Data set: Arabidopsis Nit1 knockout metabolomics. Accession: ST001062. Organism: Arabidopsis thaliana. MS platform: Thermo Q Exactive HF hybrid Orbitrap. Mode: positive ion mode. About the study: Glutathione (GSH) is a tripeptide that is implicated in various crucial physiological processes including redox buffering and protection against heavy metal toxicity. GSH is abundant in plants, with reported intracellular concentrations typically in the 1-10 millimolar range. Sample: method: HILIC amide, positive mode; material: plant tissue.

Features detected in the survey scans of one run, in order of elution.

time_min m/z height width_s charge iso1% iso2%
5.71 158.0813 3.4e6 8 - - -
5.71 103.0615 9.7e5 1 - - -
5.71 214.0802 7.2e5 3 - - -
5.71 236.0741 6.4e5 34 - - -
5.71 77.0389 6.3e5 7 - - -
5.71 191.1431 5.9e5 3 - - -
5.72 146.0635 4.9e6 2 - - -
5.72 120.1020 3.0e6 6 1 6 -
5.72 118.0652 2.0e6 3 - - -
5.72 208.0640 7.1e5 3 - - -
5.72 414.1398 1.7e6 3 1 19 -
5.72 237.1124 5.6e5 3 - - -
5.73 102.1279 2.3e6 6 - - -
5.73 340.0792 6.5e5 5 - - -
5.73 114.0663 6.4e5 3 - - -
5.74 454.2286 8.5e5 2 - - -
5.75 616.0861 4.4e6 3 1 21 20
5.75 114.0373 4.0e6 3 1 3 -
5.75 163.0401 3.1e6 3 - - -
5.75 422.0611 2.4e6 3 1 12 11
5.75 457.2072 2.3e6 6 1 19 -
5.75 294.1008 1.6e6 3 1 12 -
5.75 87.0264 1.6e6 3 - - -
5.75 504.1573 1.5e6 3 1 21 -
5.75 130.0686 1.4e6 3 - - -
5.75 309.0829 1.4e6 3 - - -
5.75 81.0216 1.0e6 3 - - -
5.75 85.5241 1.0e6 3 - - -
5.75 178.0357 9.9e5 4 - - -
5.75 398.2025 9.1e5 2 1 11 -
5.75 103.0577 7.9e5 3 - - -
5.75 81.0231 7.6e5 3 - - -
5.75 212.0590 7.5e5 3 - - -
5.75 291.0723 7.2e5 3 - - -
5.75 404.0504 6.8e5 3 - - -
5.75 128.0529 6.7e5 3 - - -
5.75 97.0108 6.3e5 3 - - -
5.75 85.5258 6.2e5 3 - - -
5.75 209.1539 6.2e5 4 - - -
5.76 82.0652 1.4e6 4 - - -
5.77 272.1132 4.1e6 3 1 14 -
5.77 113.0710 1.9e6 3 - - -
5.77 160.0759 7.3e5 6 1 11 -
5.78 137.0268 3.4e6 8 1 5 -
5.78 119.0163 1.0e6 7 - - -
5.79 146.0635 5.4e6 5 - - -
5.79 366.1763 3.0e6 3 1 17 -
5.79 575.5041 2.8e6 3 1 42 8
5.79 119.0526 8.7e5 1 1 6 -
5.79 835.5333 5.8e5 3 1 57 -
5.80 147.0475 3.8e6 3 1 8 5
5.80 573.4882 3.0e6 3 1 39 -
5.80 388.1462 2.9e6 4 1 17 8
5.80 852.5592 1.2e6 3 1 41 13
5.80 181.0353 1.1e6 3 - - -
5.80 401.1414 1.1e6 4 - - -
5.80 133.0800 7.7e5 3 - - -
5.80 833.5179 6.7e5 3 1 59 -
5.81 88.0758 3.9e6 3 - - -
5.81 850.5450 1.5e6 3 1 49 -
5.81 214.0777 9.0e5 40 - - -
5.81 77.0389 6.0e5 13 - - -
5.81 106.0500 5.9e5 10 - - -
5.82 404.1555 3.7e6 3 1 20 5
5.82 225.0759 1.9e6 4 1 12 -
5.82 387.1259 1.4e6 3 1 13 -
5.82 631.2767 1.2e6 4 1 39 -
5.82 470.2865 6.9e5 4 1 26 -
5.82 334.1554 6.6e5 4 1 22 -
5.82 365.0703 1.2e6 4 1 15 9
5.82 381.0440 1.2e6 3 1 12 13
5.82 403.1175 5.9e5 3 1 19 -
5.83 355.1181 9.7e5 3 1 26 -
5.84 156.1133 5.0e6 4 - - -
5.84 146.0635 4.5e6 3 - - -
5.84 102.1279 2.2e6 6 - - -
5.84 338.1238 1.3e6 3 1 14 7
5.84 500.1766 1.2e6 3 1 27 -
5.84 152.0741 1.1e6 3 - - -
5.84 226.1077 7.6e5 3 - - -
5.84 499.1690 5.7e5 3 - - -
5.84 130.0653 5.6e5 3 - - -
5.85 161.0922 2.6e6 2 1 7 -
5.85 538.1317 2.3e6 3 1 26 10
5.85 522.1590 1.2e6 2 1 20 -
5.85 144.0657 9.2e5 3 - - -
5.85 61.0399 8.7e5 7 - - -
5.85 380.0979 5.7e5 3 - - -
5.86 214.0802 8.8e5 11 - - -
5.86 312.1082 6.5e5 4 1 22 -
5.88 134.0635 7.6e5 1 - - -
5.89 158.0272 4.0e6 2 - - -
5.89 172.0970 1.2e6 4 1 10 -
5.89 314.0921 6.2e5 3 - - -
5.92 66.1280 6.5e5 3 - - -
5.93 433.1135 1.3e6 4 1 28 -
5.93 633.1224 1.2e6 3 1 29 12
5.93 60.0559 7.0e5 10 - - -
5.93 287.0552 6.3e5 3 1 19 -
5.93 552.2083 3.9e6 3 1 27 7
5.93 102.1279 2.1e6 4 - - -
5.93 573.1376 1.4e6 2 1 29 -
5.93 617.1484 1.0e6 3 1 33 -
5.94 130.0500 5.4e6 18 - - -
5.94 158.0813 3.5e6 16 - - -
5.94 398.1848 3.4e6 2 1 18 -
5.94 358.1496 2.3e6 4 1 14 -
5.94 385.1244 1.8e6 5 1 15 -
5.94 420.1666 8.4e5 2 1 23 -
5.94 265.1775 6.4e5 14 1 12 -
5.95 409.0900 3.8e6 2 1 17 -
5.95 719.1227 2.4e6 3 1 32 18
5.95 144.9823 2.0e6 32 - - -
5.95 393.1159 1.4e6 2 1 20 -
5.95 148.0606 1.2e6 4 1 6 -
5.95 146.9804 8.8e5 14 - - -
5.96 219.1163 2.1e6 3 1 10 -
5.97 354.1762 4.5e6 3 1 15 -
5.97 340.0791 1.9e6 3 - - -
5.97 91.0543 1.7e6 2 - - -
5.97 175.1442 9.3e5 2 - - -
5.97 325.1396 6.7e5 2 - - -
5.97 383.1275 4.5e6 2 1 24 -
5.97 344.1027 1.4e6 2 - - -
5.97 380.1041 1.1e6 3 - - -
5.97 350.0870 1.1e6 2 - - -
5.97 147.0475 9.7e5 4 - - -
5.97 437.0785 8.9e5 2 - - -
5.97 165.0582 8.7e5 4 - - -
5.97 421.1044 8.2e5 2 - - -
5.97 323.0765 6.0e5 4 - - -
5.99 365.0930 1.2e6 3 - - -
5.99 147.0442 4.7e6 4 - - -
5.99 377.1459 3.7e6 3 1 15 -
5.99 381.1119 3.0e6 3 1 17 -
5.99 500.1554 2.9e6 3 1 27 -
5.99 299.0700 2.7e6 3 - - -
5.99 119.0493 2.7e6 5 - - -
5.99 479.0793 2.6e6 2 1 18 -
5.99 496.1059 2.5e6 3 1 22 -
5.99 91.0543 2.4e6 3 - - -
5.99 118.0652 2.2e6 3 - - -
5.99 448.2024 2.0e6 2 - - -
5.99 342.0906 2.0e6 6 - - -
5.99 312.1081 2.0e6 3 1 18 -
5.99 366.1011 1.9e6 3 - - -
5.99 219.0589 1.7e6 3 - - -
5.99 236.1396 1.5e6 3 1 8 -
5.99 117.0574 1.2e6 4 - - -
5.99 99.7784 1.0e6 3 - - -
5.99 147.0676 9.0e5 3 - - -
5.99 132.0809 8.0e5 3 - - -
5.99 171.0918 7.3e5 2 - - -
5.99 179.0705 7.0e5 4 - - -
5.99 99.7805 6.2e5 2 - - -
5.99 186.0793 5.7e5 1 - - -
5.99 103.0544 5.7e5 3 - - -
5.99 192.0419 5.6e5 5 - - -
6.00 528.1804 1.8e6 2 - - -
6.00 418.1917 1.8e6 2 1 31 -
6.00 366.1272 9.0e5 2 - - -
6.01 90.0914 6.0e5 2 - - -
6.02 483.1220 3.3e6 3 1 16 7
6.02 449.0687 2.9e6 3 1 22 9
6.02 162.0373 9.7e5 3 - - -
6.02 92.2759 9.5e5 3 - - -
6.02 173.0295 7.9e5 3 - - -
6.02 304.0425 6.4e5 3 - - -
6.02 207.0502 5.3e6 2 - - -
6.02 351.1015 3.4e6 3 1 14 -
6.02 498.1699 2.7e6 2 1 29 -
6.02 189.0482 2.2e6 3 - - -
6.02 485.1659 2.1e6 5 1 25 -
6.02 350.0938 1.9e6 3 - - -
6.02 388.1811 1.7e6 2 1 25 -
6.02 174.0374 1.6e6 4 - - -
6.02 480.1589 8.6e5 2 - - -
6.02 190.0561 8.1e5 3 - - -
6.02 336.1169 7.8e5 2 - - -
6.02 336.0906 7.0e5 3 - - -
6.02 335.0828 6.4e5 3 - - -
6.02 92.2778 6.3e5 3 - - -
6.02 571.3595 5.9e5 3 - - -
6.02 149.0295 5.6e5 3 - - -
6.03 90.0915 1.6e6 2 - - -
6.03 77.0390 7.5e5 3 - - -
6.04 310.0780 2.2e6 2 1 13 10
6.04 148.0250 1.3e6 2 - - -
6.04 321.1446 1.2e6 5 1 18 -
6.04 207.0761 9.9e5 2 - - -
6.04 363.0870 7.1e5 2 - - -
6.05 145.0795 5.4e6 3 - - -
6.05 102.1279 1.8e6 6 - - -
6.05 442.2552 1.4e6 3 1 25 -
6.05 353.1171 1.2e6 4 1 19 -
6.05 139.0838 8.5e5 3 - - -
6.06 156.1133 5.4e6 2 - - -
6.06 279.1343 5.4e6 3 1 15 -
6.06 141.0869 2.0e6 3 - - -
6.06 84.0445 1.7e6 10 - - -
6.06 407.0677 1.5e6 4 1 39 -
6.06 391.0940 8.0e5 4 1 29 -
6.06 385.1245 7.9e5 6 - - -
6.06 129.1023 7.6e5 35 - - -
6.06 206.1213 5.5e5 2 - - -
6.07 130.0500 5.3e6 31 - - -
6.07 146.0635 5.3e6 22 - - -
6.07 471.2706 4.3e6 2 1 24 -
6.07 703.1489 4.1e6 5 1 29 8
6.07 88.0758 4.0e6 3 - - -
6.07 523.1218 3.6e6 2 1 26 -
6.07 507.1478 3.2e6 2 1 25 -
6.07 719.1228 2.8e6 5 1 33 14
6.07 502.1925 2.0e6 2 1 23 -
6.07 148.0605 2.0e6 6 1 4 -
6.07 367.1691 1.1e6 3 - - -
6.07 116.0708 1.0e6 11 - - -
6.07 147.0765 8.7e5 6 - - -
6.07 340.1607 8.6e5 3 - - -
6.07 106.0500 7.5e5 29 - - -
6.07 207.0774 6.4e5 3 - - -
6.08 238.1077 7.7e5 3 - - -
6.08 92.0370 7.7e5 3 - - -
6.08 213.1348 6.2e5 2 - - -
6.09 160.1333 1.0e6 3 - - -
6.10 516.1803 2.1e6 3 1 32 -
6.10 77.0389 5.7e5 5 - - -
6.11 190.0501 5.3e6 3 1 10 -
6.11 355.0793 1.4e6 2 1 20 -
6.11 334.1499 8.1e5 3 1 15 -
6.11 339.1055 8.0e5 2 1 18 -
6.11 84.0445 1.5e6 3 - - -
6.11 61.0399 8.7e5 36 - - -
6.11 589.1900 6.1e5 2 1 26 -
6.12 60.0559 3.6e6 1 - - -
6.12 170.0926 2.0e6 3 1 9 4
6.12 356.1343 1.4e6 2 1 19 -
6.12 277.1186 5.5e5 2 - - -
6.14 400.1355 1.5e6 4 1 16 -
6.14 84.0445 1.5e6 3 - - -
6.14 118.0976 8.6e5 3 - - -
6.14 445.1792 6.9e5 2 - - -
6.14 306.1452 5.5e5 2 - - -
6.15 561.2195 1.2e6 3 - - -
6.16 102.1278 1.8e6 5 - - -
6.16 61.0529 1.1e6 3 - - -
6.17 118.0652 1.9e6 3 - - -
6.17 61.0592 1.1e6 2 - - -
6.18 388.1210 2.0e6 3 1 14 11
6.18 328.1367 1.7e6 3 1 12 -
6.18 502.1712 6.7e5 5 1 24 -
6.18 472.1608 6.4e5 5 - - -
6.18 137.0459 1.5e6 3 1 7 -
6.18 307.0442 1.1e6 2 1 12 -
6.18 540.1272 1.1e6 2 1 28 10
6.18 269.0883 8.9e5 2 1 13 -
6.18 329.0726 6.6e5 3 - - -
6.19 156.1133 2.2e6 17 - - -
6.19 367.0286 6.0e5 3 - - -
6.20 355.0962 1.1e6 3 1 19 -
6.20 136.0759 9.3e5 2 - - -
6.21 118.0652 1.9e6 6 - - -
6.22 372.1293 1.6e6 4 1 16 -
6.22 245.1322 6.4e5 4 1 16 -
6.22 395.0744 4.2e6 3 1 18 7
6.22 374.1450 3.2e6 3 1 18 2
6.22 388.1607 1.8e6 2 1 18 -
6.22 379.1002 7.6e5 3 1 18 -
6.22 355.0794 7.2e5 3 1 16 -
6.22 511.1582 5.8e5 2 1 24 -
6.23 74.0965 1.3e6 14 - - -
6.24 405.1527 8.9e5 3 - - -
6.24 378.0591 5.6e5 2 - - -
6.25 418.2288 1.5e6 3 1 16 -
6.25 227.1062 8.7e5 3 - - -
6.25 196.0641 4.7e6 3 1 6 4
6.25 270.1550 2.6e6 4 1 12 -
6.25 255.1125 1.1e6 3 - - -
6.25 352.1606 6.6e5 4 1 13 -
6.26 234.0200 5.3e6 3 1 5 9
6.26 277.0688 5.3e6 3 1 10 7
6.26 146.0636 4.9e6 4 - - -
6.26 261.0948 4.0e6 3 1 10 2
6.26 256.1394 3.1e6 3 1 9 -
6.26 240.1015 2.7e6 3 1 7 3
6.26 239.1128 1.8e6 3 1 9 29
6.26 284.1707 1.3e6 3 1 10 -
6.26 254.1172 1.0e6 3 - - -
6.26 116.0707 8.7e5 12 - - -
6.26 373.0900 8.0e5 4 1 10 -
6.26 218.0461 6.5e5 3 - - -
6.28 214.1018 6.6e5 17 - - -
6.28 575.1169 1.1e6 4 1 37 13
6.28 559.1429 1.1e6 3 1 28 -
6.28 310.1652 9.5e5 2 2 33 -
6.28 339.0715 7.0e5 4 - - -
6.28 487.1239 6.5e5 4 1 27 -
6.28 554.1874 6.4e5 4 1 30 -
6.28 179.0704 6.2e5 4 1 12 -
6.29 163.1330 2.1e6 43 - - -
6.29 405.1163 1.3e6 2 1 12 -
6.31 428.1775 1.3e6 2 - - -
6.31 511.1584 8.6e5 3 - - -
6.31 473.2022 6.3e5 3 1 23 -
6.31 266.1246 5.9e5 2 - - -
6.31 445.1475 5.5e5 2 1 18 -
6.33 146.0635 5.3e6 6 - - -
6.33 150.0551 4.3e6 3 1 8 -
6.33 164.1283 1.9e6 4 1 8 -
6.33 151.0788 1.8e6 1 1 9 -
6.33 326.1272 1.5e6 5 1 14 5
6.33 84.0445 1.3e6 3 - - -
6.33 371.1849 1.3e6 3 - - -
6.33 364.0832 8.8e5 5 1 12 -
6.33 348.1092 8.1e5 3 1 13 -
6.34 313.1318 1.8e6 3 1 14 -
6.34 351.0878 1.4e6 3 1 15 -
6.34 357.1694 1.1e6 3 1 13 -
6.34 358.1896 9.6e5 3 1 16 -
6.34 538.1327 9.3e5 2 1 20 -
6.34 517.2034 9.3e5 2 1 25 -
6.34 292.1295 7.5e5 3 1 22 -
6.34 335.1139 7.0e5 3 1 13 -
6.35 492.1481 2.2e6 3 1 29 5
6.35 249.1269 2.1e6 3 1 12 -
6.35 308.1131 9.5e5 2 - - -
6.35 515.2241 6.9e5 2 1 30 -
6.35 205.1008 1.3e6 2 - - -
6.35 231.1340 5.9e5 2 1 7 -
6.36 152.0568 7.2e5 3 - - -
6.37 511.1582 8.2e5 2 1 27 -
6.37 207.1382 7.6e5 2 - - -
6.37 210.1129 5.6e5 3 - - -
6.38 158.0272 4.9e6 26 1 7 4
6.38 214.0802 7.3e5 14 - - -
6.38 214.1020 7.0e5 3 - - -
6.38 349.0895 5.8e5 4 - - -
6.39 402.2338 3.2e6 3 1 19 3
6.39 379.1579 3.2e6 3 1 17 3
6.39 395.1318 3.0e6 3 1 13 6
6.39 195.1230 1.3e6 3 1 8 -
6.40 619.2768 2.4e6 5 1 38 9
6.40 84.0445 1.3e6 2 - - -
6.40 657.2327 5.6e5 4 1 43 13
6.41 310.1652 2.0e6 2 2 30 -
6.41 378.2060 1.2e6 3 1 16 -
6.41 116.0707 8.3e5 4 1 8 -
6.41 362.0848 7.1e5 2 - - -
6.42 352.1606 2.1e6 2 1 16 -
6.42 373.0900 2.1e6 2 1 16 8
6.42 84.0445 1.4e6 7 - - -
6.42 357.1160 7.6e5 2 - - -
6.42 380.1917 7.4e5 2 - - -
6.42 385.1070 6.9e5 3 1 16 13
6.43 146.0636 5.4e6 7 - - -
6.43 92.0370 9.1e5 3 - - -
6.44 74.0965 2.1e6 13 - - -
6.44 502.1714 7.4e5 3 1 28 -
6.44 106.0500 7.0e5 26 - - -
6.44 398.2028 5.8e5 2 - - -
6.45 361.0900 4.1e6 3 1 14 5
6.45 353.1347 2.4e6 2 1 15 -
6.45 345.1160 1.9e6 3 1 13 -
6.45 118.0653 1.9e6 4 - - -
6.45 368.1919 1.6e6 3 1 12 -
6.45 391.0906 8.0e5 2 1 15 -
6.45 591.1482 7.2e5 3 1 32 -
6.45 570.2188 5.5e5 3 1 26 -
6.47 333.1560 2.5e6 2 1 16 -
6.47 358.1501 2.3e6 4 1 17 3
6.47 231.1705 1.7e6 3 1 12 -
6.47 379.0794 1.5e6 4 1 18 7
6.47 386.1814 1.1e6 4 1 22 -
6.47 443.1598 1.1e6 2 1 21 -
6.47 363.1055 6.8e5 4 1 19 -
6.47 147.1686 6.4e5 9 - - -
6.48 74.0965 2.9e6 4 - - -
6.48 102.1279 1.4e6 5 - - -
6.48 465.0967 9.5e5 3 1 22 -
6.48 233.1862 8.2e5 16 1 16 -
6.49 230.1866 6.7e5 3 1 13 -
6.50 113.1074 6.9e5 14 - - -
6.50 255.1584 5.6e5 2 - - -
6.51 129.1387 9.2e5 6 1 10 -
6.51 92.0370 6.1e5 5 - - -
6.52 74.0601 5.8e5 32 - - -
6.53 330.1762 4.8e6 3 1 12 2
6.53 151.0966 1.7e6 3 1 8 -
6.53 84.0446 1.3e6 2 - - -
6.53 313.1496 1.1e6 3 1 13 -
6.53 290.1978 3.3e6 2 1 13 -
6.54 249.0873 7.0e5 3 1 12 -
6.55 398.1925 1.4e6 2 1 19 -
6.55 181.0531 7.6e5 4 - - -
6.56 353.1347 4.2e6 3 1 15 -
6.56 90.0915 5.8e5 3 - - -
6.56 136.1121 2.9e6 1 1 13 -
6.56 700.2817 1.1e6 3 1 38 -
6.57 138.1278 3.8e6 3 1 10 -
6.57 234.0983 3.3e6 3 1 8 8
